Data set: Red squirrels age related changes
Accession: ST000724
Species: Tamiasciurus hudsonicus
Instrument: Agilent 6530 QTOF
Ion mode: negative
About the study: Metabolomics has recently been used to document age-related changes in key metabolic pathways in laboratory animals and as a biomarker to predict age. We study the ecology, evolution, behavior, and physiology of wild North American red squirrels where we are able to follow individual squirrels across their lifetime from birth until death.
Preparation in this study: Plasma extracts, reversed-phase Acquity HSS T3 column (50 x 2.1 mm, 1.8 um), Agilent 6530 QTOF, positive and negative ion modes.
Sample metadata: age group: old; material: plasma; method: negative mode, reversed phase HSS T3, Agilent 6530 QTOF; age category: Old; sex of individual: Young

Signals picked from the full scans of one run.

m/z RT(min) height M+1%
199.805 22.59 1.4e3 -
972.653 22.59 1.4e3 94
928.588 22.59 1.4e3 -
473.322 22.60 3.1e3 -
986.650 22.60 1.9e3 67
373.206 22.60 1.5e3 -
744.416 22.60 1.4e3 -
462.300 22.61 5.0e3 -
936.561 22.61 2.5e3 53
858.533 22.61 2.0e3 -
360.268 22.61 1.8e3 -
628.325 22.61 1.4e3 -
626.325 22.62 3.7e3 -
859.536 22.62 1.8e3 69
835.532 22.62 1.5e3 -
974.691 22.62 1.4e3 -
614.365 22.62 6.8e3 55
776.580 22.62 4.3e3 -
865.584 22.62 3.9e3 65
415.120 22.62 1.6e3 -
844.569 22.62 1.6e3 74
704.361 22.62 1.4e3 -
853.619 22.62 1.3e3 -
299.224 22.63 5.4e3 21
554.415 22.63 3.2e3 -
621.413 22.63 3.2e3 -
425.152 22.63 1.9e3 -
672.372 22.63 1.7e3 -
612.374 22.63 1.3e3 -
668.408 22.63 1.2e3 -
353.144 22.64 7.8e3 36
599.506 22.64 4.5e3 43
585.491 22.64 4.2e3 48
372.118 22.64 3.6e3 -
450.304 22.64 3.1e3 -
426.170 22.64 2.8e3 -
542.338 22.64 2.5e3 -
634.388 22.64 2.2e3 -
529.422 22.64 2.0e3 -
590.369 22.64 1.9e3 -
622.406 22.64 1.8e3 -
289.194 22.64 1.7e3 -
174.955 22.64 1.4e3 -
374.118 22.64 1.4e3 -
605.429 22.64 1.3e3 -
382.146 22.65 2.1e3 -
365.247 22.65 2.1e3 -
491.362 22.65 1.7e3 -
174.957 22.65 1.3e3 -
401.145 22.66 5.0e3 38
601.424 22.66 4.6e3 -
489.351 22.66 2.5e3 -
662.369 22.66 1.9e3 -
430.144 22.66 1.7e3 -
669.410 22.66 1.4e3 -
663.382 22.66 1.3e3 -
359.176 22.67 7.4e3 -
686.366 22.67 6.9e3 67
437.193 22.67 3.4e3 -
361.175 22.67 3.4e3 -
373.312 22.67 3.2e3 -
949.629 22.67 2.4e3 -
913.588 22.67 2.0e3 71
397.217 22.67 1.4e3 -
716.405 22.67 1.4e3 -
892.571 22.67 7.9e3 32
474.173 22.67 6.1e3 35
706.381 22.67 3.7e3 -
986.615 22.67 3.5e3 97
937.589 22.67 3.0e3 -
938.597 22.67 3.0e3 80
744.372 22.67 3.0e3 59
488.153 22.67 2.9e3 35
707.379 22.67 2.9e3 -
834.533 22.67 2.4e3 -
449.148 22.67 2.0e3 -
657.508 22.67 1.9e3 -
882.543 22.67 1.9e3 74
285.243 22.67 1.3e3 -
637.356 22.68 6.1e3 -
705.368 22.68 5.8e3 -
654.311 22.68 5.5e3 50
355.286 22.68 5.1e3 26
640.295 22.68 3.5e3 41
827.589 22.68 2.3e3 -
775.452 22.68 1.5e3 -
636.487 22.69 2.7e3 -
650.511 22.69 1.6e3 -
508.341 22.70 7.6e3 33
901.588 22.70 2.1e3 86
804.518 22.70 1.8e3 -
309.205 22.71 3.6e3 -
287.223 22.71 2.9e3 -
670.396 22.71 2.9e3 -
414.173 22.71 2.2e3 -
747.556 22.71 2.1e3 66
573.491 22.71 1.9e3 -
565.424 22.71 1.8e3 -
255.234 22.71 1.7e3 -
698.324 22.71 1.4e3 -
548.299 22.72 3.9e3 35
659.506 22.72 5.5e3 52
965.622 22.72 3.0e3 69
710.421 22.73 7.0e3 -
690.399 22.73 6.7e3 -
943.637 22.73 6.3e3 79
403.157 22.73 4.5e3 -
967.631 22.73 3.8e3 -
969.644 22.73 3.7e3 -
735.425 22.73 2.7e3 -
917.629 22.73 2.0e3 -
299.259 22.74 8.3e3 20
630.460 22.74 8.2e3 33
352.286 22.74 7.6e3 -
870.586 22.74 7.3e3 55
711.418 22.74 5.3e3 -
603.436 22.74 4.3e3 42
422.135 22.74 3.6e3 -
907.676 22.74 3.3e3 -
697.440 22.74 3.1e3 -
665.403 22.74 1.8e3 -
942.656 22.74 1.6e3 -
782.528 22.74 1.3e3 -
673.444 22.75 5.3e3 -
395.310 22.75 5.0e3 -
117.929 22.75 4.1e3 -
437.328 22.75 4.1e3 -
407.317 22.75 3.7e3 -
452.330 22.75 3.6e3 -
922.644 22.75 3.1e3 50
427.341 22.75 3.1e3 -
405.298 22.75 3.1e3 -
594.281 22.75 2.8e3 -
764.522 22.75 2.3e3 -
110.976 22.75 2.1e3 -
354.300 22.75 2.0e3 -
477.333 22.75 1.9e3 -
535.395 22.75 1.6e3 -
442.319 22.75 1.6e3 -
597.153 22.75 1.6e3 -
975.670 22.75 1.4e3 -
700.401 22.76 7.7e3 62
467.350 22.76 6.4e3 33
459.295 22.76 6.0e3 30
293.181 22.76 5.6e3 -
353.202 22.76 4.5e3 -
469.341 22.76 4.4e3 -
589.444 22.76 4.2e3 37
421.330 22.76 4.2e3 -
449.326 22.76 4.1e3 37
587.432 22.76 4.0e3 45
465.344 22.76 3.9e3 -
609.469 22.76 3.7e3 30
370.243 22.76 3.4e3 -
397.226 22.76 3.4e3 -
740.523 22.76 3.0e3 -
495.362 22.76 2.7e3 -
275.167 22.76 2.7e3 -
934.638 22.76 2.4e3 -
684.425 22.76 2.4e3 -
479.328 22.76 2.4e3 -
621.449 22.76 2.2e3 -
893.632 22.76 2.2e3 -
405.107 22.76 2.2e3 -
584.457 22.76 2.1e3 -
681.393 22.76 2.0e3 -
976.685 22.76 2.0e3 59
461.321 22.76 2.0e3 -
114.934 22.76 1.9e3 -
489.340 22.76 1.9e3 -
447.316 22.76 1.8e3 -
672.429 22.76 1.8e3 -
628.520 22.76 1.7e3 -
888.564 22.76 1.7e3 -
714.503 22.76 1.6e3 -
485.338 22.76 1.5e3 -
858.524 22.76 1.5e3 -
160.842 22.76 1.5e3 -
567.397 22.76 1.3e3 -
579.421 22.76 1.3e3 -
506.326 22.77 7.9e3 -
658.393 22.77 6.5e3 -
877.661 22.77 6.1e3 62
717.435 22.77 6.1e3 47
951.666 22.77 6.0e3 65
659.399 22.77 5.3e3 39
425.329 22.77 4.8e3 -
591.461 22.77 4.3e3 -
215.033 22.77 4.2e3 -
725.570 22.77 4.1e3 54
963.623 22.77 3.4e3 73
703.496 22.77 3.0e3 -
118.926 22.77 2.8e3 -
275.170 22.77 2.6e3 -
475.322 22.77 2.4e3 -
680.395 22.77 2.3e3 -
682.392 22.77 2.0e3 -
859.536 22.77 1.9e3 73
593.445 22.77 1.9e3 -
990.680 22.77 1.8e3 76
